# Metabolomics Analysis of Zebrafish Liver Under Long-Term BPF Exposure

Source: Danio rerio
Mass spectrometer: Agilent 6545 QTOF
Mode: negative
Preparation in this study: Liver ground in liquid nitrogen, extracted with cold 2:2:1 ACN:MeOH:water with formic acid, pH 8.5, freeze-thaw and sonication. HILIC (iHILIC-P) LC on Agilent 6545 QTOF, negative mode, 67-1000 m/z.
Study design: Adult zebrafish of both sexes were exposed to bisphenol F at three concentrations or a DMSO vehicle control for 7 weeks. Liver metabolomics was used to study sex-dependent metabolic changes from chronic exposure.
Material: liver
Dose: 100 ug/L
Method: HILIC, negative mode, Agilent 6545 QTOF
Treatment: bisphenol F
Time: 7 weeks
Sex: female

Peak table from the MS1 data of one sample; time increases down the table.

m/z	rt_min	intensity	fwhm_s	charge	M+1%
190.0	3.88	3.7e2	14	-	-
347.0	3.88	2.5e2	6	-	-
165.1	3.96	3.9e2	12	-	-
126.0	3.98	3.8e2	11	-	-
966.0	3.99	2.5e2	12	-	-
143.1	4.03	3.3e2	37	-	-
141.0	4.03	2.3e2	7	-	-
134.1	4.04	4.0e2	8	-	-
537.7	4.29	3.7e2	9	-	-
966.0	4.32	2.4e2	12	-	-
194.9	4.39	3.8e2	13	-	-
256.1	4.41	3.7e2	32	-	-
336.1	4.49	3.6e2	12	-	-
966.0	4.49	2.4e2	6	-	-
560.9	4.52	3.9e2	86	-	-
150.0	4.57	3.7e2	7	-	-
101.1	4.59	3.4e2	14	-	-
87.0	4.59	3.1e2	10	-	-
75.0	4.59	2.7e2	9	-	-
102.1	4.62	3.4e2	7	-	-
167.9	4.64	2.8e2	9	-	-
92.0	4.66	2.9e2	15	-	-
237.1	4.72	3.8e2	27	-	-
101.0	4.74	4.0e2	19	-	-
111.0	4.82	3.8e2	14	-	-
238.1	4.82	3.7e2	5	-	-
187.0	4.82	3.3e2	6	-	-
165.0	4.84	3.6e2	6	-	-
132.1	4.84	3.1e2	5	-	-
116.0	4.84	3.0e2	4	-	-
232.9	4.86	3.9e2	9	-	-
226.0	4.86	3.5e2	10	-	-
206.0	4.86	2.8e2	6	-	-
145.0	4.86	2.6e2	6	-	-
209.0	4.87	2.6e2	5	-	-
140.1	4.95	3.5e2	24	-	-
143.1	4.97	4.0e2	23	-	-
189.0	4.99	2.4e2	5	-	-
87.0	5.07	3.4e2	11	-	-
113.0	5.10	3.4e2	12	-	-
131.0	5.12	2.8e2	4	-	-
311.2	5.12	2.8e2	4	-	-
237.1	5.14	3.2e2	34	-	-
105.9	5.14	3.2e2	8	-	-
560.9	5.17	3.4e2	16	-	-
250.1	5.25	2.6e2	4	-	-
157.1	5.27	3.9e2	26	-	-
175.0	5.27	2.7e2	23	-	-
101.1	5.30	3.2e2	6	-	-
116.0	5.34	2.7e2	11	-	-
560.9	5.39	3.6e2	31	-	-
105.9	5.39	3.0e2	10	-	-
140.1	5.40	3.6e2	46	-	-
404.0	5.49	3.3e2	7	-	-
121.0	5.50	3.8e2	34	-	-
188.0	5.50	3.2e2	8	-	-
145.1	5.52	3.4e2	11	-	-
123.9	5.52	3.1e2	13	-	-
402.0	5.55	3.5e2	13	-	-
85.0	5.57	2.6e2	22	-	-
87.0	5.58	3.5e2	27	-	-
455.1	5.62	4.0e2	8	-	-
158.0	5.62	3.2e2	4	-	-
101.1	5.62	3.1e2	6	-	-
130.0	5.62	2.8e2	10	-	-
81.0	5.67	3.0e2	12	-	-
360.0	5.67	2.8e2	7	-	-
293.2	5.70	3.8e2	15	-	-
190.0	5.72	3.9e2	15	-	-
353.1	5.73	3.1e2	8	-	-
157.1	5.73	3.0e2	13	-	-
189.0	5.77	3.3e2	14	-	-
237.1	5.78	3.0e2	10	-	-
111.0	5.78	2.7e2	11	-	-
349.2	5.80	3.7e2	12	-	-
229.0	5.82	3.5e2	8	-	-
97.0	5.82	3.1e2	8	-	-
105.9	5.82	3.0e2	27	-	-
345.1	5.83	3.4e2	5	-	-
87.0	5.83	2.9e2	9	-	-
308.1	5.90	3.9e2	6	-	-
341.1	5.90	3.1e2	6	-	-
253.0	5.92	3.4e2	4	-	-
320.1	6.05	4.0e2	5	-	-
501.1	6.07	3.9e2	4	-	-
630.1	6.07	3.9e2	7	-	-
874.1	6.15	3.5e2	13	-	-
157.1	6.15	3.2e2	30	-	-
105.9	6.20	3.4e2	17	-	-
560.9	6.23	3.7e2	34	-	-
143.1	6.23	3.2e2	25	-	-
165.0	6.30	3.1e2	10	-	-
97.0	6.33	3.8e2	46	-	-
293.2	6.33	3.4e2	10	-	-
237.1	6.33	3.1e2	8	-	-
322.1	6.36	3.0e2	7	-	-
167.0	6.40	3.3e2	9	-	-
293.2	6.51	2.7e2	6	-	-
101.0	6.56	3.4e2	9	-	-
424.0	6.60	2.7e2	4	-	-
